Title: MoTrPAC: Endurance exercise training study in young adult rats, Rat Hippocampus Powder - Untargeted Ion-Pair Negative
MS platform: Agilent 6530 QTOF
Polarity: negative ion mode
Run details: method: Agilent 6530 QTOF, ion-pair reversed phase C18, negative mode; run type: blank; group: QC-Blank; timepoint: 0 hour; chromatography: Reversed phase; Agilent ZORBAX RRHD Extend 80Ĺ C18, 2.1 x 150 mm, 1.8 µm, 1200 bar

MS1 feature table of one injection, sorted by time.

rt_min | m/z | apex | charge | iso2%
3.08 | 747.857 | 8.6e2 | - | -
3.08 | 722.955 | 8.1e2 | - | -
3.08 | 528.908 | 8.1e2 | - | -
3.10 | 440.969 | 1.7e3 | - | -
3.10 | 59.015 | 1.5e3 | - | -
3.10 | 365.918 | 1.4e3 | - | -
3.10 | 447.920 | 1.3e3 | - | -
3.10 | 776.914 | 1.2e3 | - | -
3.10 | 368.926 | 1.1e3 | - | -
3.12 | 534.919 | 2.0e3 | - | -
3.12 | 159.940 | 1.5e3 | - | -
3.12 | 400.979 | 1.4e3 | - | -
3.12 | 618.922 | 1.2e3 | - | -
3.12 | 472.864 | 1.1e3 | - | -
3.12 | 695.918 | 9.9e2 | - | -
3.12 | 712.891 | 9.3e2 | - | -
3.12 | 575.946 | 9.0e2 | - | -
3.12 | 608.910 | 8.5e2 | - | -
3.12 | 232.869 | 7.7e2 | - | -
3.13 | 640.960 | 1.2e3 | - | -
3.13 | 536.909 | 1.1e3 | - | -
3.13 | 814.936 | 1.0e3 | - | -
3.13 | 490.828 | 9.5e2 | - | -
3.13 | 711.927 | 8.7e2 | - | -
3.13 | 790.871 | 8.5e2 | - | -
3.13 | 507.922 | 8.1e2 | - | -
3.15 | 199.851 | 1.2e3 | - | -
3.15 | 769.909 | 9.9e2 | - | -
3.17 | 530.916 | 1.1e3 | - | -
3.17 | 763.827 | 7.4e2 | - | -
3.18 | 511.950 | 2.0e3 | - | -
3.18 | 693.921 | 1.4e3 | - | -
3.18 | 622.971 | 1.3e3 | - | -
3.18 | 556.857 | 9.9e2 | - | -
3.18 | 578.931 | 8.6e2 | - | -
3.18 | 583.853 | 8.6e2 | - | -
3.18 | 587.937 | 8.2e2 | - | -
3.18 | 689.903 | 8.2e2 | - | -
3.18 | 370.919 | 8.0e2 | - | -
3.20 | 658.943 | 1.9e3 | - | -
3.20 | 522.970 | 1.4e3 | - | -
3.20 | 531.919 | 1.0e3 | - | -
3.20 | 694.917 | 9.8e2 | - | -
3.20 | 478.879 | 9.5e2 | - | -
3.20 | 654.838 | 9.5e2 | - | -
3.20 | 708.882 | 8.1e2 | - | -
3.20 | 442.966 | 7.4e2 | - | -
3.22 | 394.962 | 1.4e3 | - | -
3.22 | 594.931 | 1.2e3 | - | -
3.22 | 296.095 | 1.2e3 | - | -
3.22 | 611.925 | 1.2e3 | - | -
3.22 | 568.927 | 1.1e3 | - | -
3.22 | 283.264 | 1.1e3 | - | -
3.22 | 732.840 | 1.0e3 | - | -
3.22 | 687.912 | 1.0e3 | - | -
3.22 | 630.869 | 9.7e2 | - | -
3.22 | 718.884 | 9.1e2 | - | -
3.22 | 431.943 | 8.9e2 | - | -
3.22 | 249.978 | 8.8e2 | - | -
3.22 | 201.957 | 8.5e2 | - | -
3.22 | 792.911 | 8.1e2 | - | -
3.22 | 711.900 | 7.8e2 | - | -
3.22 | 492.829 | 7.6e2 | - | -
3.23 | 217.853 | 1.3e3 | - | -
3.23 | 255.233 | 1.2e3 | - | -
3.23 | 650.921 | 9.5e2 | - | -
3.23 | 620.917 | 9.3e2 | - | -
3.23 | 412.931 | 9.3e2 | - | -
3.23 | 665.855 | 9.1e2 | - | -
3.23 | 450.919 | 7.7e2 | - | -
3.23 | 656.853 | 7.6e2 | - | -
3.25 | 573.967 | 1.0e3 | - | -
3.25 | 647.893 | 9.9e2 | - | -
3.25 | 624.871 | 7.7e2 | - | -
3.27 | 540.971 | 1.1e3 | - | -
3.27 | 707.873 | 9.9e2 | - | -
3.28 | 117.927 | 1.2e3 | - | -
3.28 | 636.885 | 9.3e2 | - | -
3.30 | 749.859 | 9.4e2 | - | -
3.30 | 617.926 | 8.6e2 | - | -
3.33 | 634.880 | 1.1e3 | - | -
3.33 | 754.847 | 8.6e2 | - | -
3.33 | 789.887 | 7.4e2 | - | -
3.35 | 616.935 | 1.1e3 | - | -
3.35 | 514.956 | 8.7e2 | - | -
3.38 | 600.956 | 7.5e2 | - | -
3.40 | 536.909 | 1.1e3 | - | -
3.40 | 690.908 | 7.7e2 | - | -
3.41 | 638.873 | 7.4e2 | - | -
3.43 | 255.232 | 8.2e2 | - | -
3.43 | 708.879 | 7.8e2 | - | -
3.43 | 532.926 | 7.7e2 | - | -
3.43 | 707.870 | 7.6e2 | - | -
3.45 | 654.839 | 9.2e2 | - | -
3.45 | 734.910 | 8.4e2 | - | -
3.45 | 738.959 | 8.0e2 | - | -
3.45 | 572.936 | 8.0e2 | - | -
3.46 | 614.925 | 9.4e2 | - | -
3.46 | 570.841 | 9.0e2 | - | -
3.46 | 749.850 | 8.2e2 | - | -
